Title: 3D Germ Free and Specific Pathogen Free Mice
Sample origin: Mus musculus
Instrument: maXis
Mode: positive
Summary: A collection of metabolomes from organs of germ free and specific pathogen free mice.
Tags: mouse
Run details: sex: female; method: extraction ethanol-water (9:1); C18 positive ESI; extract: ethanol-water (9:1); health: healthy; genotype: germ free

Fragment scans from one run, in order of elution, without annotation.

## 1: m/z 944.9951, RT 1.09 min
```text
473.2445 ... 39;
494.8392 ... 32;
632.7626 ... 35;
694.6452 ... 27;
726.9717 ... 38;
744.5927 ... 30;
818.5509 ... 26;
858.0304 ... 42;
866.7049 ... 35;
945.0065 ... 100
```

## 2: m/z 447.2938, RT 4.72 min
```text
164.9355 ... 9;
226.0274 ... 8;
228.9146 ... 9;
286.9752 ... 9;
303.8896 ... 10;
363.2597 ... 10;
369.0452 ... 11;
379.9778 ... 9;
405.8983 ... 11;
447.2900 ... 100
```

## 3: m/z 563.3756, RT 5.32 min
```text
78.1019 ... 12;
110.0697 ... 16;
193.0344 ... 10;
206.9790 ... 11;
274.8220 ... 11;
319.8929 ... 11;
351.9040 ... 11;
465.1406 ... 12;
504.7889 ... 14;
563.3765 ... 100
```

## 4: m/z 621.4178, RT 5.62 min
```text
107.0850 ... 10;
237.9557 ... 10;
254.9324 ... 9;
286.9887 ... 9;
382.9013 ... 10;
395.2205 ... 9;
442.9767 ... 10;
462.9058 ... 12;
470.9726 ... 12;
621.4160 ... 100
```

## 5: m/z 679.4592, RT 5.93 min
```text
124.0828 ... 10;
133.0820 ... 9;
142.9661 ... 10;
463.0341 ... 10;
497.8328 ... 12;
526.7784 ... 12;
538.9797 ... 11;
541.1833 ... 11;
650.1060 ... 10;
679.4599 ... 100
```

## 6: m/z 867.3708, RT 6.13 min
```text
393.3098 ... 12;
437.1991 ... 15;
453.1674 ... 100;
453.2521 ... 11;
454.1713 ... 15;
455.1721 ... 20;
593.1494 ... 11;
700.9984 ... 12;
781.0612 ... 12;
810.9979 ... 13
```

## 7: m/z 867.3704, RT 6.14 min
```text
291.1455 ... 7;
355.0696 ... 8;
429.9861 ... 7;
437.1969 ... 8;
450.4253 ... 8;
450.4759 ... 8;
453.1659 ... 100;
454.1719 ... 42;
455.1685 ... 16;
847.4765 ... 8
```

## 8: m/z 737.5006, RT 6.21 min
```text
165.8966 ... 11;
176.9776 ... 11;
184.0711 ... 18;
191.0675 ... 10;
401.2615 ... 10;
482.7092 ... 11;
573.1517 ... 9;
588.8723 ... 9;
598.5254 ... 11;
737.5016 ... 100
```

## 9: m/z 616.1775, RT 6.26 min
```text
116.0036 ... 6;
261.0529 ... 6;
377.2159 ... 6;
498.1372 ... 6;
555.1668 ... 8;
557.1620 ... 51;
557.2272 ... 6;
558.1634 ... 22;
614.1792 ... 6;
616.1776 ... 100
```

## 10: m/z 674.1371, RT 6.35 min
```text
521.1451 ... 18;
539.1458 ... 11;
558.1656 ... 13;
594.1547 ... 19;
614.1745 ... 11;
616.1746 ... 100;
617.1799 ... 23;
656.1628 ... 27;
657.1584 ... 18;
658.1839 ... 14
```

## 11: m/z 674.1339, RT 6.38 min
```text
521.1347 ... 18;
557.1578 ... 15;
594.1655 ... 13;
614.1790 ... 21;
616.1775 ... 100;
617.1829 ... 22;
618.1820 ... 14;
656.1646 ... 25;
657.1697 ... 21;
658.1735 ... 19
```

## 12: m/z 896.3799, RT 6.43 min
```text
184.0685 ... 10;
497.2028 ... 10;
507.0200 ... 9;
568.9812 ... 9;
614.1711 ... 11;
615.1775 ... 12;
616.1746 ... 100;
616.7979 ... 10;
617.1828 ... 32;
618.1741 ... 16
```

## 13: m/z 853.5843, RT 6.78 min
```text
104.1094 ... 30;
184.0846 ... 17;
403.2032 ... 11;
459.2414 ... 23;
478.3388 ... 12;
496.3539 ... 15;
518.3231 ... 21;
526.2839 ... 11;
673.9233 ... 11;
853.5827 ... 100
```

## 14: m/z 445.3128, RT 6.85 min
```text
97.9988 ... 17;
109.1021 ... 13;
115.9588 ... 12;
123.1193 ... 11;
278.8740 ... 11;
319.1862 ... 11;
323.9485 ... 13;
401.1610 ... 11;
401.1945 ... 11;
445.3084 ... 100
```

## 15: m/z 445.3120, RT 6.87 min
```text
84.9587 ... 13;
156.1089 ... 11;
206.9820 ... 13;
257.0920 ... 13;
281.0491 ... 11;
342.1984 ... 14;
363.0211 ... 12;
405.1764 ... 12;
420.1912 ... 15;
445.3106 ... 100
```

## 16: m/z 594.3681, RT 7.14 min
```text
124.9967 ... 13;
184.0727 ... 100;
184.8893 ... 9;
185.0771 ... 20;
312.8500 ... 9;
340.8354 ... 11;
363.0247 ... 10;
366.3006 ... 10;
421.2185 ... 10;
496.3434 ... 12
```

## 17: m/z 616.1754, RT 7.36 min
```text
163.0695 ... 12;
227.0178 ... 13;
233.0445 ... 14;
495.2372 ... 12;
500.1819 ... 13;
547.3606 ... 13;
557.1639 ... 20;
558.1691 ... 30;
559.1713 ... 13;
616.1722 ... 100
```

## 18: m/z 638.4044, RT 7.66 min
```text
133.0843 ... 9;
164.9304 ... 9;
180.9000 ... 14;
184.0740 ... 100;
203.9873 ... 11;
272.0742 ... 10;
283.2696 ... 9;
311.1472 ... 9;
375.2460 ... 9;
525.3605 ... 9
```

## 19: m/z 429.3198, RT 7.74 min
```text
121.1026 ... 11;
135.1121 ... 14;
171.1192 ... 12;
266.1099 ... 20;
281.0954 ... 12;
289.3200 ... 16;
333.2228 ... 13;
364.0326 ... 20;
413.2760 ... 13;
429.3156 ... 100
```

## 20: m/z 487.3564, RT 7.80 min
```text
81.0685 ... 17;
111.1210 ... 16;
123.0771 ... 16;
256.2604 ... 11;
298.0919 ... 14;
324.9755 ... 15;
330.0045 ... 15;
388.9966 ... 17;
429.2317 ... 11;
487.3585 ... 100
```

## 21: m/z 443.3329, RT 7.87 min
```text
162.0555 ... 11;
164.0531 ... 8;
184.0737 ... 9;
240.1067 ... 9;
297.3101 ... 10;
322.3435 ... 9;
370.0229 ... 9;
388.0407 ... 9;
399.2888 ... 11;
443.3342 ... 100
```

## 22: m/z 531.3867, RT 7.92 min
```text
89.0074 ... 11;
114.9590 ... 11;
193.0840 ... 10;
239.2481 ... 12;
246.8716 ... 11;
309.2177 ... 11;
464.1933 ... 11;
479.3390 ... 10;
493.0315 ... 11;
531.3867 ... 100
```

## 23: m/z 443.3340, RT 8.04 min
```text
97.9928 ... 8;
135.0013 ... 8;
164.9277 ... 9;
184.8838 ... 10;
199.0713 ... 9;
210.9762 ... 10;
217.2032 ... 13;
228.0610 ... 10;
335.1670 ... 9;
443.3345 ... 100
```

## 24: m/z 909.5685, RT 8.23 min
```text
95.0886 ... 19;
229.1521 ... 13;
262.1750 ... 13;
328.1658 ... 13;
371.1522 ... 13;
405.1336 ... 13;
532.9554 ... 14;
651.5611 ... 13;
710.3292 ... 14;
909.5705 ... 100
```

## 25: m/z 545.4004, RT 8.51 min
```text
123.1215 ... 14;
217.0745 ... 10;
282.3135 ... 9;
373.2040 ... 11;
405.2618 ... 9;
417.3153 ... 10;
453.9001 ... 10;
457.1588 ... 10;
460.1384 ... 9;
545.4009 ... 100
```

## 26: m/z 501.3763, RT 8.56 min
```text
107.9693 ... 11;
132.9882 ... 8;
193.9526 ... 8;
207.1795 ... 10;
319.1719 ... 7;
393.1879 ... 7;
423.9975 ... 9;
457.3285 ... 8;
457.3880 ... 7;
501.3733 ... 100
```

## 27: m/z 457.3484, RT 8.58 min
```text
99.0445 ... 16;
142.9470 ... 12;
184.0712 ... 12;
184.8839 ... 10;
189.0206 ... 11;
204.9195 ... 10;
247.0968 ... 14;
253.9969 ... 12;
315.2278 ... 11;
457.3459 ... 100
```

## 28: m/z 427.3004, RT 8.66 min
```text
109.0980 ... 15;
159.1162 ... 14;
185.0328 ... 15;
189.0154 ... 13;
219.1415 ... 14;
219.2121 ... 18;
225.0574 ... 14;
312.6711 ... 18;
425.2891 ... 64;
427.2996 ... 100
```

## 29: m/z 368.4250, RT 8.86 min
```text
100.0721 ... 14;
132.0980 ... 12;
171.0885 ... 14;
184.0777 ... 12;
205.1504 ... 12;
227.7825 ... 12;
288.0138 ... 12;
324.3248 ... 39;
325.3221 ... 16;
368.4260 ... 100
```

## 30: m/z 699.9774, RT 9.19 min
```text
117.0923 ... 35;
140.0668 ... 14;
184.0722 ... 100;
195.0142 ... 14;
202.1458 ... 22;
302.2042 ... 16;
645.2590 ... 14;
679.4874 ... 16;
697.9963 ... 15;
699.9797 ... 24
```

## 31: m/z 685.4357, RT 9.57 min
```text
112.0874 ... 2;
115.0744 ... 3;
285.2071 ... 3;
311.2879 ... 2;
398.3055 ... 2;
496.2575 ... 3;
608.3909 ... 5;
609.4505 ... 2;
665.4559 ... 3;
685.4340 ... 100
```

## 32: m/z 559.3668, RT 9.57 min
```text
157.1216 ... 15;
177.1183 ... 19;
210.1114 ... 14;
237.1992 ... 15;
249.0666 ... 16;
258.8868 ... 13;
284.8157 ... 13;
308.8377 ... 16;
490.9693 ... 17;
559.3729 ... 100
```

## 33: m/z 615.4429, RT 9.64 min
```text
107.9672 ... 12;
177.1128 ... 10;
211.0515 ... 12;
264.2768 ... 13;
307.1488 ... 12;
311.3015 ... 11;
523.7897 ... 11;
589.8917 ... 13;
612.8798 ... 13;
615.4467 ... 100
```

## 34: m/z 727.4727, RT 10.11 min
```text
87.0439 ... 8;
184.0736 ... 8;
229.1413 ... 11;
261.1678 ... 6;
362.2797 ... 5;
685.4339 ... 100;
685.5600 ... 6;
686.4376 ... 51;
687.4389 ... 16;
727.4676 ... 24
```

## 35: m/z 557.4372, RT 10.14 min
```text
82.9408 ... 11;
87.0567 ... 13;
107.9672 ... 10;
111.0521 ... 10;
118.0898 ... 10;
196.0011 ... 9;
252.8757 ... 9;
282.8170 ... 9;
515.4116 ... 9;
557.4369 ... 100
```

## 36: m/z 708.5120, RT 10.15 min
```text
184.0736 ... 100;
495.2601 ... 10;
496.2586 ... 11;
551.3292 ... 28;
552.3350 ... 11;
607.3934 ... 18;
608.3967 ... 12;
663.4539 ... 16;
705.4634 ... 7;
706.5483 ... 6
```

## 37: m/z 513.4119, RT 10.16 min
```text
137.0556 ... 11;
190.0771 ... 9;
195.1283 ... 9;
257.8800 ... 12;
283.2663 ... 10;
361.8367 ... 11;
367.1384 ... 11;
372.1642 ... 11;
469.8000 ... 10;
513.4106 ... 100
```

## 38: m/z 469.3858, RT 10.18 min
```text
148.0349 ... 7;
207.1709 ... 7;
234.2204 ... 8;
262.2235 ... 7;
301.2067 ... 9;
329.7236 ... 6;
401.1427 ... 7;
436.8147 ... 7;
453.3753 ... 7;
469.3834 ... 100
```

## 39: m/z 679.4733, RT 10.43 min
```text
132.1023 ... 17;
228.8183 ... 17;
294.9432 ... 16;
342.7739 ... 17;
664.4443 ... 20;
675.9419 ... 41;
676.4509 ... 23;
676.5321 ... 20;
677.4042 ... 100;
677.4905 ... 17
```

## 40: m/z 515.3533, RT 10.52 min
```text
82.9479 ... 21;
162.9094 ... 16;
172.8659 ... 15;
176.0718 ... 15;
203.0314 ... 17;
325.8184 ... 16;
363.7914 ... 15;
370.2181 ... 17;
455.2261 ... 24;
515.3539 ... 100
```

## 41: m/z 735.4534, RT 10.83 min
```text
87.0441 ... 13;
99.0801 ... 13;
157.1388 ... 12;
184.0720 ... 100;
185.0779 ... 16;
186.1239 ... 14;
215.1662 ... 13;
226.9498 ... 13;
443.2737 ... 13;
735.4517 ... 51
```

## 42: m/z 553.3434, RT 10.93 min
```text
106.0631 ... 14;
117.0983 ... 17;
133.0822 ... 15;
216.9250 ... 15;
268.8185 ... 14;
550.6296 ... 100;
551.3166 ... 19;
551.3746 ... 18;
551.6331 ... 57;
553.3481 ... 36
```

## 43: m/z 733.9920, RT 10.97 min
```text
164.0713 ... 31;
175.1291 ... 36;
178.1249 ... 32;
184.0742 ... 100;
203.8142 ... 30;
215.1635 ... 30;
233.1690 ... 35;
336.1837 ... 30;
731.5168 ... 34;
733.9902 ... 86
```

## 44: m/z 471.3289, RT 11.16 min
```text
165.0020 ... 16;
175.0501 ... 13;
205.1104 ... 13;
240.9796 ... 13;
317.7992 ... 13;
345.2021 ... 12;
372.1719 ... 13;
469.3106 ... 17;
469.3823 ... 23;
471.3287 ... 100
```

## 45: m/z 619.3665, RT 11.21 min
```text
107.9655 ... 35;
162.0563 ... 19;
387.8037 ... 16;
401.7772 ... 18;
409.0175 ... 16;
503.3272 ... 15;
563.3031 ... 16;
573.3570 ... 27;
595.4295 ... 13;
619.3646 ... 100
```

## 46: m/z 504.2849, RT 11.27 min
```text
90.9762 ... 43;
134.0147 ... 61;
148.9893 ... 51;
196.1041 ... 46;
342.8387 ... 37;
399.2357 ... 44;
457.2787 ... 53;
458.2941 ... 64;
501.3737 ... 46;
504.2808 ... 100
```

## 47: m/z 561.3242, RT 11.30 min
```text
140.9128 ... 12;
226.9509 ... 13;
256.9103 ... 11;
256.9677 ... 13;
284.8106 ... 13;
457.2753 ... 19;
515.3227 ... 25;
559.3818 ... 76;
559.5159 ... 100;
561.3242 ... 92
```

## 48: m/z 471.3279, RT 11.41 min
```text
134.0215 ... 24;
175.0368 ... 13;
183.0101 ... 17;
203.9758 ... 12;
310.9296 ... 14;
387.1721 ... 13;
425.2711 ... 12;
433.0128 ... 13;
469.2784 ... 13;
471.3264 ... 100
```

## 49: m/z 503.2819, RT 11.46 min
```text
132.0019 ... 14;
173.0180 ... 15;
216.9312 ... 16;
285.1331 ... 17;
296.2662 ... 14;
399.2346 ... 20;
456.3431 ... 18;
457.2683 ... 23;
501.4278 ... 15;
503.2834 ... 100
```

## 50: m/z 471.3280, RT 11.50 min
```text
90.0781 ... 9;
108.8803 ... 10;
132.9907 ... 12;
184.8845 ... 12;
242.9901 ... 10;
246.8039 ... 9;
258.1233 ... 10;
427.6906 ... 10;
469.4005 ... 11;
471.3290 ... 100
```

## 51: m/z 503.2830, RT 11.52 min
```text
121.0332 ... 13;
123.0645 ... 14;
162.9956 ... 13;
176.0684 ... 15;
184.8854 ... 23;
334.1720 ... 14;
399.2336 ... 16;
457.2816 ... 31;
501.3665 ... 40;
503.2827 ... 100
```

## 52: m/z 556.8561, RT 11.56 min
```text
87.0456 ... 69;
205.1019 ... 54;
226.9482 ... 100;
254.9834 ... 67;
351.2412 ... 62;
431.3398 ... 74;
440.8918 ... 55;
553.3488 ... 56;
553.6247 ... 77;
554.3499 ... 79
```

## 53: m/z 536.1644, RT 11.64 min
```text
149.0458 ... 40;
239.0970 ... 22;
281.0480 ... 41;
282.2760 ... 95;
299.0602 ... 100;
300.0613 ... 42;
344.9733 ... 33;
381.8014 ... 27;
415.0301 ... 28;
426.7954 ... 27
```

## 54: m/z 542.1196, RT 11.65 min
```text
202.9749 ... 15;
251.0843 ... 15;
256.2591 ... 23;
257.2647 ... 14;
284.2908 ... 17;
311.2888 ... 22;
347.9722 ... 18;
378.3056 ... 16;
540.5228 ... 23;
542.1188 ... 100
```

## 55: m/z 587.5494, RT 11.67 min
```text
90.9775 ... 19;
142.9331 ... 9;
176.0644 ... 10;
191.9098 ... 10;
222.9720 ... 12;
373.1971 ... 9;
462.9922 ... 10;
530.4861 ... 9;
585.4807 ... 12;
587.5456 ... 100
```

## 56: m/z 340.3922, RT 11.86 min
```text
123.0796 ... 10;
134.0216 ... 9;
135.0038 ... 10;
173.1590 ... 10;
184.8976 ... 9;
217.0893 ... 11;
237.1408 ... 13;
267.1815 ... 14;
283.1393 ... 11;
340.3923 ... 100
```

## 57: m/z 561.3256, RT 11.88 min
```text
58.0869 ... 15;
310.3065 ... 12;
352.3373 ... 13;
357.2347 ... 13;
457.2779 ... 14;
541.5306 ... 13;
559.0964 ... 13;
559.3764 ... 81;
559.5162 ... 100;
561.3236 ... 80
```

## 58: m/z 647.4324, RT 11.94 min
```text
80.9472 ... 21;
178.0270 ... 20;
215.1492 ... 27;
253.0290 ... 20;
282.3141 ... 21;
380.2460 ... 21;
385.2589 ... 19;
581.0088 ... 22;
608.4160 ... 34;
647.4295 ... 100
```

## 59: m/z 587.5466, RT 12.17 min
```text
90.9763 ... 32;
120.9847 ... 17;
158.9624 ... 22;
176.0614 ... 19;
184.9246 ... 18;
216.9240 ... 22;
297.0502 ... 17;
477.4096 ... 19;
585.5305 ... 24;
587.5471 ... 100
```

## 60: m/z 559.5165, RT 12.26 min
```text
90.9781 ... 21;
107.9693 ... 16;
158.9580 ... 14;
189.1246 ... 19;
196.9485 ... 16;
294.0327 ... 19;
294.9469 ... 18;
322.9083 ... 15;
396.9891 ... 17;
559.5201 ... 100
```
